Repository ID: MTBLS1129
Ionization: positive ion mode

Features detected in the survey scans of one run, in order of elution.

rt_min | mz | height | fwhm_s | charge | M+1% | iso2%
4.05 | 981.243 | 2.0e4 | 1 | 3 | 122 | -
4.05 | 599.144 | 2.0e4 | 2 | - | - | -
4.05 | 500.631 | 1.9e4 | 2 | - | - | -
4.05 | 730.920 | 1.9e4 | 2 | 2 | 51 | -
4.05 | 499.805 | 1.9e4 | 1 | - | - | -
4.05 | 732.420 | 1.8e4 | 2 | 1 | 52 | -
4.05 | 966.576 | 1.8e4 | 2 | 3 | 128 | -
4.05 | 591.194 | 1.7e4 | 1 | - | - | -
4.05 | 730.671 | 1.7e4 | 2 | - | - | -
4.05 | 741.676 | 1.6e4 | 2 | 2 | 112 | -
4.05 | 714.436 | 1.5e4 | 2 | - | - | -
4.05 | 592.335 | 1.3e4 | 2 | - | - | -
4.05 | 491.634 | 1.2e4 | 2 | - | - | -
4.05 | 255.945 | 1.1e4 | 77 | - | - | -
4.05 | 584.934 | 1.1e4 | 1 | - | - | -
4.05 | 488.633 | 1.0e4 | 2 | - | - | -
4.05 | 987.605 | 9.8e3 | 2 | - | - | -
4.05 | 593.138 | 9.8e3 | 2 | - | - | -
4.05 | 725.420 | 9.4e3 | 1 | - | - | -
4.06 | 590.770 | 6.4e4 | 2 | - | - | -
4.06 | 740.697 | 5.6e4 | 2 | - | - | -
4.06 | 739.954 | 5.0e4 | 2 | 2 | 88 | -
4.06 | 994.264 | 4.5e4 | 2 | 3 | 145 | -
4.06 | 597.155 | 4.1e4 | 2 | - | - | -
4.06 | 591.564 | 3.9e4 | 2 | - | - | -
4.06 | 507.142 | 2.8e4 | 2 | - | - | -
4.06 | 580.559 | 2.5e4 | 2 | - | - | -
4.06 | 983.222 | 2.4e4 | 2 | - | - | -
4.06 | 584.160 | 2.4e4 | 2 | - | - | -
4.06 | 604.573 | 2.2e4 | 2 | - | - | -
4.06 | 608.945 | 2.2e4 | 2 | 1 | 61 | -
4.06 | 734.208 | 2.0e4 | 2 | - | - | -
4.06 | 600.141 | 2.0e4 | 1 | - | - | -
4.06 | 597.542 | 1.8e4 | 2 | - | - | -
4.06 | 983.559 | 1.8e4 | 2 | - | - | -
4.06 | 607.946 | 1.7e4 | 2 | - | - | -
4.06 | 580.757 | 1.7e4 | 2 | - | - | -
4.06 | 596.742 | 1.6e4 | 2 | - | - | -
4.06 | 496.134 | 1.6e4 | 1 | - | - | -
4.06 | 601.142 | 1.3e4 | 1 | - | - | -
4.06 | 593.742 | 9.9e3 | 2 | - | - | -
4.06 | 599.575 | 6.3e4 | 2 | - | - | -
4.06 | 600.568 | 5.9e4 | 2 | 1 | 53 | -
4.06 | 750.959 | 5.3e4 | 2 | - | - | -
4.06 | 605.370 | 5.3e4 | 2 | - | - | -
4.06 | 992.609 | 5.1e4 | 2 | 3 | 183 | -
4.06 | 599.776 | 4.5e4 | 1 | - | - | -
4.06 | 751.451 | 4.5e4 | 2 | - | - | -
4.06 | 600.367 | 4.3e4 | 2 | - | - | -
4.06 | 592.761 | 3.7e4 | 2 | - | - | -
4.06 | 594.773 | 3.3e4 | 3 | - | - | -
4.06 | 606.146 | 2.8e4 | 2 | - | - | -
4.06 | 754.434 | 2.7e4 | 2 | - | - | -
4.06 | 754.182 | 2.7e4 | 2 | 2 | 58 | -
4.06 | 506.313 | 2.5e4 | 2 | - | - | -
4.06 | 752.936 | 2.5e4 | 1 | 1 | 64 | -
4.06 | 997.895 | 2.4e4 | 1 | - | - | -
4.06 | 589.358 | 2.4e4 | 1 | - | - | -
4.06 | 617.755 | 2.3e4 | 2 | 1 | 46 | -
4.06 | 601.344 | 2.3e4 | 2 | - | - | -
4.06 | 606.347 | 2.2e4 | 2 | - | - | -
4.06 | 743.182 | 2.1e4 | 2 | 2 | 75 | -
4.06 | 616.555 | 2.0e4 | 1 | - | - | -
4.06 | 507.973 | 2.0e4 | 2 | - | - | -
4.06 | 507.313 | 1.9e4 | 2 | - | - | -
4.06 | 507.806 | 1.9e4 | 1 | - | - | -
4.06 | 995.921 | 1.8e4 | 1 | 3 | 147 | -
4.06 | 605.546 | 1.8e4 | 2 | - | - | -
4.06 | 592.541 | 1.7e4 | 2 | - | - | -
4.06 | 752.684 | 1.6e4 | 2 | 2 | 90 | -
4.06 | 606.745 | 1.3e4 | 1 | - | - | -
4.07 | 609.374 | 6.1e4 | 2 | - | - | -
4.07 | 614.177 | 5.8e4 | 1 | - | - | -
4.07 | 761.967 | 5.3e4 | 2 | - | - | -
4.07 | 608.581 | 5.1e4 | 2 | - | - | -
4.07 | 605.961 | 4.6e4 | 2 | - | - | -
4.07 | 609.170 | 4.0e4 | 1 | - | - | -
4.07 | 514.484 | 3.9e4 | 2 | - | - | -
4.07 | 613.376 | 3.9e4 | 2 | - | - | -
4.07 | 762.458 | 3.8e4 | 2 | 2 | 109 | -
4.07 | 513.485 | 3.6e4 | 2 | 3 | 82 | -
4.07 | 612.383 | 3.5e4 | 2 | - | - | -
4.07 | 608.177 | 3.3e4 | 2 | - | - | -
4.07 | 765.192 | 3.0e4 | 2 | - | - | -
4.07 | 744.965 | 2.8e4 | 2 | - | - | -
4.07 | 765.442 | 2.7e4 | 2 | - | - | -
4.07 | 625.171 | 2.6e4 | 2 | - | - | -
4.07 | 763.944 | 2.3e4 | 2 | - | - | -
4.07 | 616.754 | 2.2e4 | 2 | - | - | -
4.07 | 514.141 | 2.1e4 | 2 | - | - | -
4.07 | 756.218 | 1.9e4 | 1 | - | - | -
4.07 | 589.563 | 1.9e4 | 1 | - | - | -
4.07 | 614.350 | 1.9e4 | 2 | - | - | -
4.07 | 511.811 | 1.8e4 | 1 | - | - | -
4.07 | 513.998 | 1.8e4 | 1 | - | - | -
4.07 | 615.151 | 1.7e4 | 1 | - | - | -
4.07 | 514.813 | 1.5e4 | 1 | - | - | -
4.07 | 618.179 | 6.6e4 | 2 | 1 | 63 | -
4.07 | 762.709 | 5.7e4 | 2 | - | - | -
4.07 | 521.653 | 5.4e4 | 2 | 2 | 59 | -
4.07 | 513.654 | 4.8e4 | 2 | - | - | -
4.07 | 618.382 | 4.4e4 | 2 | - | - | -
4.07 | 617.977 | 4.3e4 | 1 | - | - | -
4.07 | 518.152 | 4.1e4 | 2 | - | - | -
4.07 | 598.163 | 3.8e4 | 2 | - | - | -
4.07 | 511.647 | 3.2e4 | 2 | - | - | -
4.07 | 514.317 | 3.2e4 | 2 | 3 | 121 | -
4.07 | 776.199 | 2.9e4 | 2 | - | - | -
4.07 | 626.562 | 2.8e4 | 2 | - | - | -
4.07 | 510.644 | 2.7e4 | 2 | - | - | -
4.07 | 518.982 | 2.7e4 | 2 | - | - | -
4.07 | 625.558 | 2.6e4 | 1 | - | - | -
4.07 | 521.326 | 2.6e4 | 2 | - | - | -
4.07 | 618.954 | 2.6e4 | 1 | - | - | -
4.07 | 515.311 | 2.5e4 | 1 | 3 | 60 | -
4.07 | 774.949 | 2.3e4 | 2 | - | - | -
4.07 | 607.368 | 1.9e4 | 3 | - | - | -
4.07 | 764.193 | 1.9e4 | 1 | - | - | -
4.07 | 615.350 | 1.6e4 | 2 | - | - | -
4.07 | 768.449 | 1.4e4 | 1 | - | - | -
4.08 | 520.991 | 6.6e4 | 3 | - | - | -
4.08 | 520.824 | 5.3e4 | 2 | 3 | 97 | -
4.08 | 772.966 | 5.2e4 | 2 | 2 | 85 | -
4.08 | 617.386 | 5.1e4 | 1 | - | - | -
4.08 | 623.359 | 5.1e4 | 2 | 1 | 46 | -
4.08 | 522.652 | 4.9e4 | 2 | 1 | 41 | -
4.08 | 606.970 | 4.3e4 | 2 | - | - | -
4.08 | 517.986 | 4.0e4 | 2 | 3 | 65 | -
4.08 | 632.363 | 3.7e4 | 2 | - | - | -
4.08 | 529.492 | 3.4e4 | 2 | - | - | -
4.08 | 526.318 | 3.3e4 | 2 | 3 | 73 | -
4.08 | 635.367 | 3.1e4 | 3 | - | - | -
4.08 | 776.451 | 3.0e4 | 1 | - | - | -
4.08 | 635.567 | 3.0e4 | 2 | - | - | -
4.08 | 623.758 | 3.0e4 | 2 | - | - | -
4.08 | 610.575 | 2.9e4 | 2 | - | - | -
4.08 | 520.165 | 2.9e4 | 2 | - | - | -
4.08 | 522.481 | 2.8e4 | 2 | - | - | -
4.08 | 774.215 | 2.6e4 | 2 | - | - | -
4.08 | 519.151 | 2.5e4 | 2 | - | - | -
4.08 | 634.165 | 2.4e4 | 1 | - | - | -
4.08 | 607.172 | 2.3e4 | 2 | - | - | -
4.08 | 616.173 | 2.3e4 | 3 | - | - | -
4.08 | 517.503 | 2.1e4 | 1 | - | - | -
4.08 | 787.708 | 2.1e4 | 1 | - | - | -
4.08 | 623.160 | 2.1e4 | 2 | - | - | -
4.08 | 520.005 | 2.1e4 | 1 | - | - | -
4.08 | 774.697 | 2.0e4 | 1 | - | - | -
4.08 | 615.553 | 1.8e4 | 2 | - | - | -
4.08 | 623.957 | 1.7e4 | 1 | - | - | -
4.08 | 517.330 | 1.6e4 | 1 | - | - | -
4.08 | 517.160 | 1.6e4 | 1 | - | - | -
4.08 | 516.143 | 1.5e4 | 1 | - | - | -
4.08 | 626.982 | 6.6e4 | 2 | - | - | -
4.08 | 626.193 | 6.4e4 | 2 | - | - | -
4.08 | 784.720 | 5.9e4 | 2 | - | - | -
4.08 | 527.507 | 5.2e4 | 2 | - | - | -
4.08 | 529.988 | 5.1e4 | 2 | - | - | -
4.08 | 525.493 | 5.1e4 | 2 | - | - | -
4.08 | 784.473 | 4.3e4 | 2 | - | - | -
4.08 | 619.380 | 4.0e4 | 1 | - | - | -
4.08 | 625.790 | 3.7e4 | 2 | - | - | -
4.08 | 632.563 | 3.6e4 | 2 | - | - | -
4.08 | 526.151 | 3.6e4 | 2 | 2 | 67 | -
4.08 | 527.676 | 3.5e4 | 1 | - | - | -
4.08 | 529.818 | 3.5e4 | 2 | - | - | -
4.08 | 787.461 | 3.0e4 | 2 | - | - | -
4.08 | 634.366 | 3.0e4 | 2 | - | - | -
4.08 | 529.655 | 2.9e4 | 2 | - | - | -
4.08 | 524.505 | 2.7e4 | 2 | 2 | 82 | -
4.08 | 644.170 | 2.6e4 | 2 | - | - | -
4.08 | 520.655 | 2.6e4 | 2 | - | - | -
4.08 | 777.973 | 2.6e4 | 1 | - | - | -
4.08 | 632.764 | 2.4e4 | 2 | - | - | -
4.08 | 627.761 | 2.4e4 | 2 | - | - | -
4.08 | 636.165 | 1.9e4 | 2 | - | - | -
4.08 | 527.855 | 1.4e4 | 1 | - | - | -
4.09 | 635.785 | 6.2e4 | 2 | - | - | -
4.09 | 640.591 | 6.1e4 | 2 | - | - | -
4.09 | 532.827 | 6.1e4 | 2 | 3 | 56 | -
4.09 | 532.009 | 5.5e4 | 2 | - | - | -
4.09 | 629.997 | 5.0e4 | 3 | - | - | -
4.09 | 627.985 | 4.9e4 | 2 | - | - | -
4.09 | 635.990 | 4.9e4 | 2 | - | - | -
4.09 | 795.727 | 4.7e4 | 2 | - | - | -
4.09 | 525.324 | 4.7e4 | 2 | 3 | 104 | -
4.09 | 536.157 | 4.5e4 | 2 | - | - | -
4.09 | 624.582 | 4.4e4 | 2 | - | - | -
4.09 | 638.801 | 4.4e4 | 2 | - | - | -
4.09 | 534.670 | 4.2e4 | 2 | - | - | -
4.09 | 641.368 | 4.1e4 | 2 | - | - | -
4.09 | 615.774 | 3.8e4 | 2 | - | - | -
4.09 | 639.793 | 3.8e4 | 1 | - | - | -
4.09 | 648.600 | 3.6e4 | 1 | - | - | -
4.09 | 532.170 | 3.5e4 | 2 | - | - | -
4.09 | 643.168 | 3.0e4 | 2 | - | - | -
4.09 | 537.661 | 2.9e4 | 2 | - | - | -
4.09 | 798.210 | 2.9e4 | 1 | - | - | -
4.09 | 642.572 | 2.9e4 | 2 | - | - | -
4.09 | 788.983 | 2.7e4 | 2 | - | - | -
